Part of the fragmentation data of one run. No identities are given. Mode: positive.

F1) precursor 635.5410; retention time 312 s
336.250;999
320.277;304
322.269;302
337.250;281
482.388;244
318.244;163
481.886;163
338.259;157
254.182;115
489.872;110
316.247;109
319.253;108
317.253;104
529.400;104

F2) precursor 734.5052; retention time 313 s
336.249;999
421.227;250
337.254;227
296.256;88
422.237;84
263.167;77
359.229;70
420.271;65
221.155;64
580.380;64
333.743;63
368.875;63
358.232;60
418.179;57

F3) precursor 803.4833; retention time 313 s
489.873;999
490.373;659
324.236;552
333.241;385
333.743;278
315.230;267
336.248;267
490.872;253
324.741;211
491.374;167
247.155;159
315.733;130
256.159;111
491.876;106

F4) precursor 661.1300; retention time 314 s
352.225;999
336.252;630
296.256;351
347.223;250
408.099;172
349.230;116
411.111;110
337.256;105
467.302;98
319.079;96
506.282;86
297.264;84
288.195;80
336.205;80

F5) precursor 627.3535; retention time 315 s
336.251;999
337.251;253
318.240;102
142.090;72
296.257;72
316.191;58
315.193;57
627.347;53
312.257;52
259.047;46
285.152;46
337.208;43
353.172;41
600.351;41

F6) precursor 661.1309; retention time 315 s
352.226;999
347.216;446
336.251;430
408.100;373
296.257;182
337.251;141
625.125;137
348.219;135
350.231;122
349.031;104
626.135;104
240.031;102
410.094;93
233.070;81

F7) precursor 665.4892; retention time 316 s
352.224;999
336.252;474
663.113;347
353.225;305
296.254;278
408.102;231
410.101;204
354.225;127
337.247;123
350.226;115
263.167;87
334.231;81
354.257;72
355.270;72

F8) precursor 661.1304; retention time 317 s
408.101;999
336.253;768
352.225;689
410.098;528
409.104;452
240.030;451
625.142;349
537.091;286
347.217;275
337.252;226
241.039;204
296.258;192
567.096;188
627.147;179

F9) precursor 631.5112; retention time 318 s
336.250;999
337.255;240
318.242;183
320.278;118
319.249;70
315.190;60
335.892;43
336.192;41
628.372;40
388.222;39
302.258;35
339.189;32
205.832;32
316.200;31

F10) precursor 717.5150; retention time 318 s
336.250;999
337.253;306
404.238;101
358.232;87
160.068;69
338.263;46
671.501;44
406.288;28
382.224;27
408.267;27
672.488;26
275.301;25
403.275;24
359.230;23

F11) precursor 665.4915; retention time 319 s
352.225;999
336.249;453
353.229;245
663.114;200
408.101;156
296.259;142
410.101;140
662.122;123
350.217;107
354.226;104
409.108;92
467.314;67
257.148;65
356.228;65

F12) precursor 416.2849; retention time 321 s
336.253;999
337.258;272
416.283;108
158.110;81
350.178;81
299.206;77
284.046;72
284.085;68
335.715;67
257.034;65
319.808;65
319.254;64
153.991;62
164.064;62

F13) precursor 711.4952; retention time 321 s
352.218;999
665.483;865
666.479;674
336.251;569
370.227;461
287.164;358
467.318;279
334.212;240
396.216;194
237.124;182
337.249;172
468.314;170
269.150;159
255.127;155

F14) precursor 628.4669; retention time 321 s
336.252;999
337.257;226
315.194;133
318.239;73
296.256;53
317.206;35
142.089;32
313.233;30
338.259;28
313.162;20

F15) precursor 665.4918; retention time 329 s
336.251;999
352.222;788
337.254;478
353.230;440
296.258;272
349.235;175
354.227;159
350.269;145
354.254;134
511.305;111
233.152;109
297.254;106
222.138;102
122.104;100

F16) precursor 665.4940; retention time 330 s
336.254;999
352.229;865
337.255;325
353.231;254
296.257;224
350.265;224
334.238;142
354.234;112
351.185;103
509.354;100
154.059;97
238.082;97
509.435;95
142.094;90

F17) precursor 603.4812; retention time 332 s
336.249;999
290.209;955
291.211;451
337.250;262
296.255;137
289.145;104
312.257;92
296.358;82
226.101;74
542.277;69
566.398;69
145.996;67
288.212;67
292.226;67

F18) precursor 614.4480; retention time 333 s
301.175;999
336.250;312
296.257;289
302.176;241
297.261;230
298.267;133
144.093;100
302.118;86
224.171;73
337.256;72
142.086;66
163.106;61
195.111;61
181.035;58

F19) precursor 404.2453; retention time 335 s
336.252;999
337.249;242
358.224;118
318.246;95
124.115;81
196.071;77
298.207;75
308.757;75
374.389;75
288.702;70
402.257;69
304.217;68
330.758;68
154.054;65

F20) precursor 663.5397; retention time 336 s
336.250;999
350.266;752
337.252;312
353.225;248
352.227;245
351.268;130
354.236;113
332.255;75
365.336;48
349.225;45
321.185;40
297.269;39
298.220;38
338.268;38

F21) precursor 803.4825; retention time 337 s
336.244;999
785.451;508
490.317;450
490.371;413
160.064;408
488.327;377
296.253;340
492.274;330
801.509;330
388.215;319
288.191;309
336.903;288
337.252;288
502.293;288

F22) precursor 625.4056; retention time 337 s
336.250;999
296.255;279
301.180;218
297.106;195
142.088;192
371.180;180
199.090;168
253.766;168
156.074;160
166.086;160
337.255;154
120.088;151
214.114;148
314.183;145

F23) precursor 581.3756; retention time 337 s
336.252;999
446.382;726
142.088;714
270.992;678
269.229;666
514.474;642
268.188;631
182.043;607
302.176;571
303.142;559
323.161;559
375.225;559
517.167;559
221.143;547

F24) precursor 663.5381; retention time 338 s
350.265;999
336.250;861
352.225;227
337.255;200
351.269;157
354.243;145
353.231;107
233.187;69
296.259;66
647.460;60
248.120;43
325.221;42
350.145;40
338.255;39

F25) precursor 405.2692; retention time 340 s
336.251;999
337.253;319
293.141;213
111.041;148
160.072;136
350.193;127
403.243;125
402.756;119
358.691;111
221.116;104
314.183;102
395.250;102
238.101;98
110.982;96

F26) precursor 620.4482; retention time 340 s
620.443;999
336.242;546
296.258;506
310.267;355
491.287;346
307.248;315
350.270;306
604.407;275
337.023;271
176.099;249
311.277;235
147.119;209
149.090;209
215.018;209

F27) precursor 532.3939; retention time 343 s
515.356;999
516.362;886
277.217;635
233.188;569
177.119;533
209.120;502
121.065;389
336.251;389
378.761;359
403.228;348
517.364;328
432.274;307
346.243;302
530.329;302

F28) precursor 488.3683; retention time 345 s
471.332;999
359.203;551
472.335;303
277.219;222
177.112;169
321.235;155
430.176;155
442.230;153
485.770;148
118.084;145
233.188;145
333.237;141
278.693;138
262.093;136

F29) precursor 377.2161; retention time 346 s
220.122;999
131.081;831
173.130;784
375.254;663
235.217;542
336.262;542
357.245;523
289.758;514
300.221;504
208.059;495
155.086;476
149.071;458
375.213;458
327.724;448

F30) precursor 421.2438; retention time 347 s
336.245;999
223.136;440
411.247;440
403.255;425
149.022;417
349.233;417
300.162;409
358.223;393
296.244;385
358.178;370
419.239;370
344.721;362
370.459;354
386.910;354

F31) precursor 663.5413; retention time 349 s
350.266;999
336.251;964
337.253;268
351.270;239
352.268;63
318.244;37
221.152;25
338.256;23
332.254;22

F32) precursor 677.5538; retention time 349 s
361.235;999
362.233;533
350.266;341
363.236;135
351.269;127
280.225;77
336.249;23
364.238;22

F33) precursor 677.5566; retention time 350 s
350.266;999
362.232;993
361.236;917
363.234;277
351.269;261
280.225;157
336.250;79
352.278;52
302.210;47
364.230;41
337.254;38
348.249;28
221.156;27
304.208;26

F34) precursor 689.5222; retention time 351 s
361.236;999
362.232;799
363.230;136
302.209;71
280.228;69
350.269;62
364.237;62
336.256;52
378.262;48
351.266;39
377.246;36
378.196;34
377.230;30
180.979;27

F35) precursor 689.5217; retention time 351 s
361.234;999
362.233;774
280.226;169
363.236;154
350.265;72
281.227;54
302.206;36
338.264;35
380.285;33
310.270;33
372.279;33
279.904;26
326.224;25
163.119;24

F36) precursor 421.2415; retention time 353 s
350.270;999
255.141;458
419.288;450
321.136;435
361.282;412
419.209;412
370.295;404
402.297;404
210.022;396
419.241;396
384.956;389
326.120;366
203.052;358
271.173;358

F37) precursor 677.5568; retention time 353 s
350.268;999
361.234;395
362.233;313
351.270;280
363.237;67
352.269;57
366.234;32
280.223;28
364.238;23

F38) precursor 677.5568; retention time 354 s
350.267;999
361.236;261
351.269;164
362.235;117
363.239;54
352.273;31
352.221;23

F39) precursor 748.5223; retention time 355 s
421.234;999
350.266;337
420.269;218
422.240;175
436.277;173
745.443;168
435.303;155
744.421;152
351.267;135
746.434;122
321.144;117
564.267;110
745.298;100
546.503;98

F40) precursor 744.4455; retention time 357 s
350.270;999
420.279;671
434.286;548
416.288;452
361.239;397
336.253;332
421.234;332
419.254;298
318.237;294
351.271;294
421.286;274
323.167;233
352.209;216
501.302;216

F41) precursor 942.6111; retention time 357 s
615.314;999
616.313;263
597.305;153
598.292;153
336.244;85
160.074;81
761.942;73
363.194;64
390.261;64
278.912;61
390.902;59
596.568;59
327.318;58
415.274;58

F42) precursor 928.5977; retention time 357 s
615.313;999
597.301;212
598.298;182
616.311;142
464.258;109
611.176;85
431.113;84
336.242;79
393.187;79
764.399;79
599.337;77
769.398;77
372.251;74
847.958;74

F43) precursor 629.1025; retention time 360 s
336.249;999
593.121;298
337.252;215
625.398;165
350.267;145
394.087;133
595.108;130
629.102;123
318.242;120
627.416;108
351.261;107
222.020;105
470.779;95
626.423;88

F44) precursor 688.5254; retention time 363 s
361.235;999
362.237;286
378.261;132
364.250;98
318.242;55
351.267;50
377.194;46
379.254;44
350.260;44
336.252;41
349.385;41
615.301;41
363.242;37
155.947;33

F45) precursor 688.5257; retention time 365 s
361.235;999
362.234;276
318.239;107
378.263;105
364.242;95
350.264;88
365.254;66
336.246;51
363.239;43
379.247;39
203.140;33
667.431;33
314.173;32
280.229;30

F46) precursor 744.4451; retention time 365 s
419.178;999
561.337;994
350.269;892
388.219;878
351.201;725
420.193;573
336.251;558
562.338;512
501.317;421
434.282;416
410.243;350
448.291;350
450.302;350
422.281;330

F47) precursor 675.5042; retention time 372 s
362.231;999
336.251;383
361.234;322
350.265;270
363.233;184
280.228;170
337.254;130
281.233;42
351.270;41
347.238;40
302.207;34
346.238;26
352.274;24
364.240;23

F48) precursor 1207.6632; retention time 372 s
615.314;999
616.317;334
617.321;151
597.306;51
618.317;25

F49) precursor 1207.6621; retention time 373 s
615.315;999
616.319;339
617.323;111
597.300;44

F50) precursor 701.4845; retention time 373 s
362.231;999
363.233;285
280.226;199
361.235;191
281.231;51
364.235;45
302.206;39
615.315;32
372.243;28
597.302;21

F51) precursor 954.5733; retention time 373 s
615.315;999
362.232;334
616.316;310
597.303;231
361.237;108
617.324;99
598.309;69
363.235;57
393.189;44
618.323;44
364.241;34
280.225;32
615.183;28
455.274;28

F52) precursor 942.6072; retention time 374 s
615.314;999
616.318;354
597.303;223
617.322;135
598.307;115
350.265;93
351.269;53
618.322;38
463.240;35
393.187;33
631.296;33
615.071;30
614.365;25
599.310;24

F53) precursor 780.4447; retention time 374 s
477.255;999
363.235;953
336.271;783
471.757;692
615.311;692
733.283;636
604.818;625
614.272;625
401.321;613
519.258;613
318.244;590
579.351;590
636.508;590
294.193;556

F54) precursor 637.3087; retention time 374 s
362.229;999
363.230;216
280.227;207
361.239;189
267.101;138
439.252;134
302.202;130
337.255;120
563.760;114
303.240;107
165.906;100
209.135;100
181.121;98
322.193;98

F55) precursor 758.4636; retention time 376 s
244.134;999
245.135;292
515.322;233
432.273;218
516.335;200
283.201;185
350.256;178
615.318;157
134.099;147
516.310;145
292.138;140
336.247;131
362.227;121
362.251;118

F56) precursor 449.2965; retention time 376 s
350.271;999
336.257;891
408.284;864
337.167;783
217.101;689
377.203;675
325.819;661
122.062;648
192.101;634
137.097;621
160.103;621
446.244;621
108.976;607
127.040;607

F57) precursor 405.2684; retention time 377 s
336.249;999
329.203;610
318.246;510
347.183;409
151.979;389
338.260;355
335.250;349
199.180;342
195.025;335
365.851;328
397.089;322
337.265;315
180.950;302
290.155;302

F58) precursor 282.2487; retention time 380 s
142.087;999
149.024;839
150.021;544
156.101;535
167.072;528
184.182;496
215.187;448
121.066;416
148.913;416
242.262;416
109.022;384
264.793;384
280.200;384
149.132;376

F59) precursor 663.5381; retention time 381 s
336.249;999
350.265;511
351.268;297
337.251;219
260.170;64
348.252;59
361.245;58
248.061;56
547.825;56
217.250;55
268.965;53
223.178;52
335.196;50
362.225;50

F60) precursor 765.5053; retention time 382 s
513.345;999
287.174;472
514.350;349
765.494;324
231.185;289
288.178;137
259.183;136
323.235;132
324.236;113
146.098;88
260.167;74
253.153;71
232.180;68
400.259;64

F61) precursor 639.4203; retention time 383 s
336.249;999
361.246;831
350.263;738
297.276;588
362.232;570
549.363;570
325.197;542
186.107;532
337.210;514
261.138;495
337.263;486
123.082;458
306.899;458
413.253;439

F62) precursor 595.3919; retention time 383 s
578.397;999
592.387;895
593.416;882
296.257;830
388.228;752
263.845;726
196.852;661
239.165;649
215.074;636
318.237;636
366.277;636
199.093;622
353.206;622
370.242;622

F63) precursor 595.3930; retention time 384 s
593.325;999
509.265;854
549.026;736
483.193;697
317.203;684
575.069;657
153.933;644
132.984;631
361.239;631
329.232;618
279.101;578
273.171;566
310.273;566
167.136;552

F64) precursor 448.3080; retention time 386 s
191.103;999
446.308;611
336.245;583
448.310;562
209.112;555
253.153;458
225.996;437
331.217;409
129.131;395
232.134;395
356.083;395
346.719;389
305.161;381
315.284;375

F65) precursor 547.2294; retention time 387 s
205.124;999
336.246;810
135.084;633
325.093;595
544.301;576
529.367;550
150.137;544
108.051;538
235.125;519
245.114;474
160.083;392
205.076;386
273.103;386
166.997;379

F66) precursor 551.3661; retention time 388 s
336.245;999
549.220;585
548.222;392
548.333;371
465.810;365
149.105;312
337.248;306
287.144;301
521.236;295
501.235;290
426.202;285
218.076;279
318.244;279
221.232;269

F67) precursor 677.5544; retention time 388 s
336.251;999
364.282;772
365.282;253
361.237;181
362.229;171
337.253;143
350.269;108
335.266;89
334.271;85
364.231;75
318.239;74
336.724;73
87.993;72
226.950;70

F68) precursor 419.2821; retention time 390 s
293.132;999
318.246;924
135.116;909
319.161;805
364.743;805
372.919;805
349.188;775
336.275;745
339.267;730
256.807;686
411.272;686
296.265;671
161.132;656
169.098;656

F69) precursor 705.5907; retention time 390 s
364.283;999
365.287;183
362.227;143
361.232;113
280.227;58
375.244;47
281.220;44
336.255;42
366.284;42
109.103;37
318.250;37
702.440;37
305.990;36
346.270;36

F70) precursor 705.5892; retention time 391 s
364.283;999
365.286;227
362.231;101
361.236;73
363.240;56
280.226;24
376.259;23
366.290;23

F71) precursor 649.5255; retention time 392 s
336.251;999
337.254;300
364.281;248
366.293;120
304.223;105
365.285;97
145.098;76
190.035;76
337.305;76
339.198;75
244.180;74
335.282;74
282.159;69
343.249;69

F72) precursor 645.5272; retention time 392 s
364.282;999
336.251;766
304.224;424
365.282;270
361.228;180
337.258;153
350.254;114
350.280;109
324.284;108
318.236;102
124.911;88
490.348;88
247.160;81
346.285;81

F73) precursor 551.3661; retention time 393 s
548.232;999
336.253;986
465.251;962
235.126;912
364.294;899
501.784;787
484.302;762
360.220;712
340.203;674
99.089;662
182.090;662
347.188;662
167.013;649
312.135;649

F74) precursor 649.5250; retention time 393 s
336.252;999
364.285;422
365.282;370
337.256;139
296.258;94
350.260;84
324.294;77
515.871;77
370.216;73
367.307;71
250.097;68
333.148;68
110.034;64
325.285;62

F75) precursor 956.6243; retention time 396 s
615.317;999
616.315;289
364.277;171
617.329;142
619.307;103
362.937;92
502.319;85
290.152;84
546.396;84
329.211;82
613.370;82
528.207;77
599.309;77
643.294;74

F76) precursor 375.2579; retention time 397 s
143.086;999
132.084;962
294.115;872
373.047;872
275.176;853
293.115;799
307.214;799
372.251;799
189.128;781
162.048;763
175.148;763
299.870;763
342.211;763
147.121;744

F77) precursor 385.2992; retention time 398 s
153.973;999
223.169;967
181.162;838
162.051;790
199.973;790
350.272;790
246.884;741
287.176;741
307.050;741
345.284;741
368.254;741
199.149;725
234.199;725
239.177;709

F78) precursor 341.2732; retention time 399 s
332.734;999
324.281;905
240.114;891
256.106;756
202.837;716
339.231;716
180.966;662
333.173;662
160.080;621
205.156;621
334.806;607
263.118;594
170.111;581
324.157;554

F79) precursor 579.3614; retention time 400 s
364.283;999
365.285;877
137.062;462
375.248;401
477.524;387
338.271;381
328.182;360
223.199;347
322.750;340
367.158;340
184.898;333
109.101;326
329.164;326
231.142;319

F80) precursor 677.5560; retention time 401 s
364.283;999
336.251;892
365.285;227
337.253;225
341.266;50
366.284;43
338.259;34
255.170;33
380.269;30
339.247;29
346.273;28
267.261;26
362.236;26
325.297;25

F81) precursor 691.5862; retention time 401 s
364.280;999
350.265;205
365.283;191
366.290;191
351.275;120
346.257;99
318.242;92
348.251;90
352.206;71
352.266;71
377.209;68
350.227;64
672.499;64
202.768;62

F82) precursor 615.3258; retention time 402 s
597.304;999
463.243;317
336.252;287
393.198;287
598.292;215
364.294;190
324.289;188
149.129;180
368.234;175
365.287;173
114.894;162
437.272;162
318.244;160
174.090;147

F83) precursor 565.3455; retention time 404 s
226.947;999
184.071;767
364.267;723
243.086;508
160.070;414
563.404;370
183.118;353
155.033;331
417.393;331
448.223;309
448.256;293
222.109;287
291.128;287
336.247;281

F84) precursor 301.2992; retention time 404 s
282.279;999
283.282;299
285.245;95
211.209;94
253.204;87
197.929;71
157.867;66
97.102;64
111.082;63
293.681;60
155.051;57
227.217;57
259.127;56
107.093;55

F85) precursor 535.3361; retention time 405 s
404.341;999
386.338;470
500.414;463
308.258;446
196.167;395
518.411;343
532.419;340
290.238;306
362.272;302
364.293;288
352.265;281
361.268;281
360.786;261
501.408;251

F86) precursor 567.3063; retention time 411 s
421.239;999
364.274;619
479.244;578
494.265;522
538.276;461
565.362;436
507.269;380
495.267;375
422.248;345
490.292;340
495.279;284
380.264;279
137.075;274
163.151;274

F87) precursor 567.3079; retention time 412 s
494.267;999
421.235;776
479.242;569
495.275;444
565.356;319
480.240;280
538.255;209
476.255;187
565.327;171
408.232;166
393.213;164
496.272;159
407.224;150
465.229;146

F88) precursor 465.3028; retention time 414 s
364.279;999
463.301;557
365.286;378
209.051;221
297.276;214
191.062;211
121.068;200
322.085;196
395.951;196
296.253;189
310.287;186
333.180;186
142.083;182
229.070;182

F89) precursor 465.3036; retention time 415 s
364.283;999
365.287;445
463.254;381
350.797;283
463.293;275
426.261;241
383.240;215
233.147;207
361.781;207
242.206;204
392.833;204
186.010;196
363.844;196
295.033;192

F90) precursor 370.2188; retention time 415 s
221.155;999
298.685;462
318.854;432
341.198;410
368.047;403
352.297;380
352.652;380
348.249;373
109.099;365
284.172;358
297.119;358
310.228;358
305.246;350
333.689;350

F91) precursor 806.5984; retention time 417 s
465.292;999
466.301;259
467.297;104
364.284;76
463.234;54
468.299;40
365.282;33
462.253;29
462.323;29
211.036;28
337.276;27
540.851;26
463.905;26
220.132;25

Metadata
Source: Cyanobacteria
MS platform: maXis
Sample: method: maXis instrument
Title: Cyanobacterial collection Plate31
